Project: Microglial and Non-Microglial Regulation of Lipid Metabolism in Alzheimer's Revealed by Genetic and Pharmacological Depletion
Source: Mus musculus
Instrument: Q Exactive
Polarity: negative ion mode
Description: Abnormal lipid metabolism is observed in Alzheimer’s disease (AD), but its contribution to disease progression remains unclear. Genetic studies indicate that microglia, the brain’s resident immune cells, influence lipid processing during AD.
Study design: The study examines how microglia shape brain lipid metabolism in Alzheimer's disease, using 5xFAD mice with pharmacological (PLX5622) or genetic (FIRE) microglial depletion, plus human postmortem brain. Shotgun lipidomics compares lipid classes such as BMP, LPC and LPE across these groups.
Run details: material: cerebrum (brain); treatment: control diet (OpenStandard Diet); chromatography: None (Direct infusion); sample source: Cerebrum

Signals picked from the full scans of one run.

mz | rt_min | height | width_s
724.483 | 0.70 | 5.8e4 | 18
708.936 | 0.77 | 3.0e4 | 4
812.537 | 0.78 | 6.0e4 | 16
814.558 | 0.78 | 5.0e4 | 31
760.439 | 0.78 | 3.7e4 | 5
726.498 | 0.78 | 3.5e4 | 36
865.591 | 0.78 | 3.3e4 | 12
659.383 | 0.79 | 4.0e4 | 36
963.590 | 0.80 | 4.3e4 | 26
760.484 | 0.80 | 3.9e4 | 26
723.514 | 0.82 | 3.0e4 | 9
727.507 | 0.84 | 3.7e4 | 20
710.444 | 0.84 | 3.6e4 | 6
741.940 | 0.84 | 3.5e4 | 18
842.544 | 0.84 | 3.0e4 | 20
781.516 | 0.85 | 3.9e4 | 28
575.955 | 0.86 | 3.1e4 | 15
824.934 | 0.89 | 3.8e4 | 4
774.934 | 0.89 | 3.0e4 | 15
592.964 | 0.91 | 3.5e4 | 24
759.937 | 0.94 | 6.9e4 | 23
644.957 | 1.00 | 3.4e4 | 26
724.943 | 1.01 | 3.0e4 | 20
759.534 | 1.03 | 3.4e4 | 8
577.453 | 1.04 | 3.0e4 | 4
812.541 | 1.07 | 5.6e4 | 20
809.934 | 1.07 | 5.1e4 | 25
964.593 | 1.14 | 3.0e4 | 26
807.533 | 1.25 | 3.4e4 | 16
735.476 | 1.25 | 3.7e4 | 3
750.934 | 1.30 | 3.5e4 | 6
561.216 | 1.30 | 3.4e4 | 12
749.993 | 1.31 | 5.2e4 | 10
797.530 | 1.31 | 4.0e4 | 9
834.560 | 1.31 | 3.5e4 | 6
828.458 | 1.31 | 3.5e4 | 6
853.843 | 1.31 | 3.0e4 | 13
759.615 | 1.37 | 4.1e4 | 16
747.476 | 1.37 | 3.0e4 | 6
907.634 | 1.38 | 4.0e4 | 8
696.485 | 1.38 | 3.4e4 | 16
730.545 | 1.38 | 3.2e4 | 9
725.489 | 1.38 | 3.1e4 | 13
572.959 | 1.42 | 3.1e4 | 12
777.574 | 1.42 | 3.0e4 | 13
816.637 | 1.48 | 5.5e4 | 4
710.500 | 1.48 | 4.0e4 | 20
867.928 | 1.48 | 4.0e4 | 6
613.278 | 1.48 | 3.8e4 | 15
747.476 | 1.48 | 3.3e4 | 5
802.514 | 1.48 | 3.3e4 | 3
656.941 | 1.49 | 6.6e4 | 14
588.301 | 1.49 | 6.0e4 | 3
657.503 | 1.49 | 4.5e4 | 16
866.502 | 1.49 | 4.4e4 | 16
727.444 | 1.49 | 4.4e4 | 4
668.961 | 1.49 | 4.4e4 | 10
925.424 | 1.49 | 3.7e4 | 4
604.965 | 1.49 | 3.7e4 | 5
651.946 | 1.49 | 3.5e4 | 7
633.476 | 1.49 | 3.5e4 | 17
836.941 | 1.49 | 3.2e4 | 14
792.437 | 1.49 | 3.0e4 | 4
680.954 | 1.50 | 1.3e5 | 27
659.449 | 1.50 | 5.2e4 | 11
769.500 | 1.50 | 5.2e4 | 4
785.550 | 1.50 | 4.3e4 | 16
768.954 | 1.50 | 3.4e4 | 4
760.985 | 1.50 | 3.3e4 | 17
798.534 | 1.52 | 4.1e4 | 23
730.545 | 1.52 | 3.2e4 | 4
580.961 | 1.53 | 1.8e5 | 27
593.448 | 1.53 | 1.6e5 | 23
759.432 | 1.53 | 6.8e4 | 23
630.958 | 1.53 | 5.6e4 | 23
677.446 | 1.53 | 4.9e4 | 23
695.907 | 1.53 | 4.6e4 | 27
622.955 | 1.53 | 4.4e4 | 13
742.441 | 1.53 | 4.3e4 | 9
568.967 | 1.53 | 3.9e4 | 8
904.946 | 1.53 | 3.4e4 | 19
709.941 | 1.54 | 3.5e5 | 29
743.439 | 1.54 | 2.0e5 | 23
717.938 | 1.54 | 8.5e4 | 24
627.450 | 1.54 | 7.8e4 | 22
810.436 | 1.54 | 7.3e4 | 18
630.265 | 1.54 | 3.2e4 | 4
815.633 | 1.55 | 9.8e4 | 13
749.492 | 1.55 | 7.6e4 | 4
595.913 | 1.55 | 7.3e4 | 24
928.889 | 1.55 | 3.7e4 | 4
977.881 | 1.55 | 3.5e4 | 5
557.387 | 1.55 | 3.4e4 | 9
641.946 | 1.56 | 1.3e5 | 29
741.940 | 1.56 | 1.2e5 | 12
959.420 | 1.56 | 1.1e5 | 26
575.955 | 1.56 | 1.0e5 | 18
767.935 | 1.56 | 7.6e4 | 27
828.896 | 1.56 | 5.8e4 | 24
572.959 | 1.56 | 4.4e4 | 23
